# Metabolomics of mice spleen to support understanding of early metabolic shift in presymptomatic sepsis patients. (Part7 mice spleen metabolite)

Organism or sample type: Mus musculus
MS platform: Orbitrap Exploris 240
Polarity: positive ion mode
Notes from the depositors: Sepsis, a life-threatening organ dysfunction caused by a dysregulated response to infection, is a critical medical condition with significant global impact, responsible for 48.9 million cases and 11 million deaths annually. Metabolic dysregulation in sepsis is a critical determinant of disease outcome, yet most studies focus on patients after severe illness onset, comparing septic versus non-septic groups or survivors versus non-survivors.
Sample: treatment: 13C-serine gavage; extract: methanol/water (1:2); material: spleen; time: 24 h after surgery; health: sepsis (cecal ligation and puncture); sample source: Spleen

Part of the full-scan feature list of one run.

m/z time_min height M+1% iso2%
373.245 6.04 5.4e5 - -
502.323 6.04 5.0e5 - -
452.285 6.04 4.3e5 - -
398.719 6.04 4.1e5 56 -
488.320 6.04 4.0e5 - -
677.329 6.04 3.6e5 - -
292.133 6.05 2.3e6 - -
257.093 6.05 2.1e6 - -
410.227 6.05 1.7e6 44 -
499.785 6.05 1.6e6 43 -
681.404 6.05 1.6e6 37 -
596.775 6.05 1.6e6 57 -
654.357 6.05 1.4e6 35 -
641.362 6.05 1.3e6 - -
218.085 6.05 1.2e6 - -
456.767 6.05 9.2e5 41 -
321.184 6.05 6.9e5 - -
189.106 6.05 6.2e5 - -
541.298 6.05 4.9e5 - -
437.276 6.05 4.5e5 - -
607.346 6.05 3.9e5 - -
172.079 6.05 3.4e5 - -
516.777 6.06 3.2e6 49 -
275.100 6.06 2.5e6 - -
633.359 6.06 1.8e6 108 -
350.171 6.06 1.7e6 20 -
292.171 6.06 1.5e6 - -
260.160 6.06 1.4e6 - -
166.086 6.06 1.1e6 - -
583.335 6.06 9.4e5 38 -
256.128 6.06 5.7e5 - -
652.367 6.06 5.3e5 154 -
402.235 6.06 5.2e5 - -
242.150 6.06 4.6e5 - -
207.113 6.06 3.7e5 - -
416.231 6.06 3.6e5 - -
353.043 6.06 3.4e5 - -
621.043 6.06 3.2e5 140 -
491.260 6.08 2.4e6 25 -
116.071 6.08 1.3e6 - -
413.240 6.08 1.2e6 21 -
638.030 6.08 1.2e6 111 -
435.272 6.08 1.1e6 - -
407.265 6.08 9.3e5 27 -
817.947 6.08 9.1e5 107 -
657.038 6.08 6.0e5 97 -
344.182 6.08 6.0e5 - -
606.877 6.08 5.5e5 - -
694.376 6.08 5.2e5 69 -
686.360 6.08 4.8e5 67 -
376.725 6.08 4.6e5 - -
528.787 6.08 4.5e5 - -
331.197 6.08 4.4e5 - -
507.046 6.08 3.8e5 82 -
346.197 6.08 3.6e5 - -
533.308 6.08 3.5e5 - -
490.743 6.08 3.5e5 - -
401.714 6.08 3.3e5 - -
730.387 6.08 3.2e5 - -
742.396 6.08 3.1e5 - -
302.111 6.09 3.0e6 13 -
543.387 6.09 2.9e6 31 -
700.402 6.09 2.6e6 67 -
302.219 6.09 2.0e6 - -
263.103 6.09 1.8e6 - -
371.229 6.09 1.5e6 21 -
675.726 6.09 1.4e6 107 -
347.208 6.09 1.2e6 - -
525.554 6.09 5.4e5 - -
507.297 6.09 4.5e5 - -
393.212 6.09 4.5e5 - -
508.277 6.09 4.4e5 - -
581.016 6.09 4.1e5 - -
378.202 6.10 2.4e6 20 -
743.372 6.10 1.2e6 43 -
318.148 6.10 8.9e5 - -
300.199 6.10 7.6e5 41 -
584.304 6.10 6.0e5 - -
251.137 6.10 5.6e5 - -
405.727 6.10 4.3e5 - -
430.266 6.10 4.0e5 - -
400.184 6.10 3.5e5 - -
354.200 6.11 3.1e6 - -
420.911 6.11 2.8e6 69 -
247.165 6.11 2.2e6 - -
603.574 6.11 1.9e6 - -
603.323 6.11 1.7e6 84 -
560.366 6.11 1.4e6 - -
314.207 6.11 1.4e6 - -
804.095 6.11 1.3e6 121 -
532.253 6.11 1.3e6 55 -
599.391 6.11 1.1e6 29 -
758.408 6.11 1.0e6 134 -
277.118 6.11 9.6e5 - -
316.127 6.11 7.4e5 - -
435.224 6.11 6.9e5 - -
185.165 6.11 6.2e5 - -
597.329 6.11 5.7e5 65 -
613.800 6.11 5.6e5 53 -
65.205 6.11 4.6e5 - -
416.251 6.11 3.5e5 - -
449.261 6.11 3.3e5 - -
370.174 6.11 3.2e5 - -
359.265 6.12 3.2e6 18 -
261.144 6.12 2.7e6 - -
525.057 6.12 2.0e6 - -
524.806 6.12 1.6e6 67 -
375.214 6.12 7.6e5 - -
487.324 6.12 6.5e5 - -
545.623 6.12 5.4e5 87 -
498.742 6.12 5.4e5 - -
724.078 6.12 4.1e5 82 -
223.108 6.13 3.2e6 12 -
666.383 6.13 1.4e6 87 -
310.140 6.13 1.2e6 - -
313.187 6.13 8.5e5 - -
625.366 6.13 7.9e5 - -
285.124 6.13 7.7e5 - -
387.296 6.13 6.7e5 - -
225.121 6.13 6.2e5 - -
551.804 6.13 3.6e5 - -
502.288 6.13 3.3e5 - -
892.317 6.13 3.0e5 - -
276.134 6.14 2.3e6 14 -
640.839 6.14 1.3e6 91 -
132.102 6.14 1.2e6 - -
185.071 6.14 1.0e6 - -
283.176 6.14 7.5e5 - -
357.213 6.14 5.8e5 - -
69.070 6.14 4.4e5 - -
359.229 6.14 4.2e5 - -
464.248 6.14 4.1e5 - -
314.181 6.14 4.1e5 - -
493.305 6.14 4.0e5 - -
515.330 6.14 4.0e5 - -
171.113 6.14 3.5e5 - -
374.169 6.15 3.3e6 17 -
579.275 6.15 3.2e6 27 -
159.065 6.15 2.4e6 - -
284.100 6.15 1.9e6 - -
492.281 6.15 1.8e6 - -
523.230 6.15 1.7e6 - -
580.334 6.15 1.3e6 - -
613.298 6.15 1.2e6 - -
159.092 6.15 1.1e6 - -
707.737 6.15 1.0e6 101 -
414.236 6.15 9.6e5 80 -
631.330 6.15 7.5e5 - -
490.266 6.15 7.1e5 - -
602.333 6.15 6.5e5 - -
415.303 6.15 6.1e5 - -
556.277 6.15 5.9e5 - -
419.242 6.15 5.8e5 - -
305.022 6.15 5.0e5 - -
593.330 6.15 4.1e5 - -
502.323 6.15 4.0e5 - -
463.746 6.15 3.8e5 - -
685.117 6.15 3.7e5 - -
433.302 6.15 3.6e5 - -
288.192 6.15 3.5e5 - -
461.334 6.16 2.4e6 25 -
253.152 6.16 1.6e6 - -
307.708 6.16 1.2e6 - -
331.198 6.16 1.1e6 - -
357.729 6.16 1.0e6 - -
227.079 6.16 1.0e6 - -
373.245 6.16 9.9e5 - -
72.081 6.16 8.9e5 - -
130.086 6.16 8.2e5 - -
474.743 6.16 7.2e5 51 -
483.315 6.16 6.3e5 - -
459.318 6.16 6.0e5 - -
716.739 6.16 5.1e5 114 -
614.866 6.16 3.9e5 - -
405.251 6.16 3.7e5 - -
794.947 6.16 3.0e5 136 -
566.317 6.17 3.3e6 80 -
773.762 6.17 2.3e6 125 -
580.573 6.17 1.8e6 67 -
580.823 6.17 1.7e6 - -
455.240 6.17 1.4e6 - -
567.069 6.17 1.4e6 - -
421.285 6.17 1.2e6 - -
477.328 6.17 9.9e5 - -
368.229 6.17 9.2e5 - -
290.171 6.17 9.1e5 - -
528.245 6.17 8.9e5 - -
759.427 6.17 7.9e5 166 -
507.267 6.17 6.8e5 49 -
312.153 6.17 5.6e5 - -
671.352 6.17 5.3e5 - -
762.749 6.17 4.2e5 - -
456.743 6.17 4.0e5 73 -
693.728 6.17 3.3e5 - -
201.123 6.17 3.3e5 - -
426.235 6.19 2.5e6 46 -
192.069 6.19 2.3e6 - -
324.155 6.19 1.8e6 - -
144.066 6.19 1.7e6 - -
498.242 6.19 1.4e6 - -
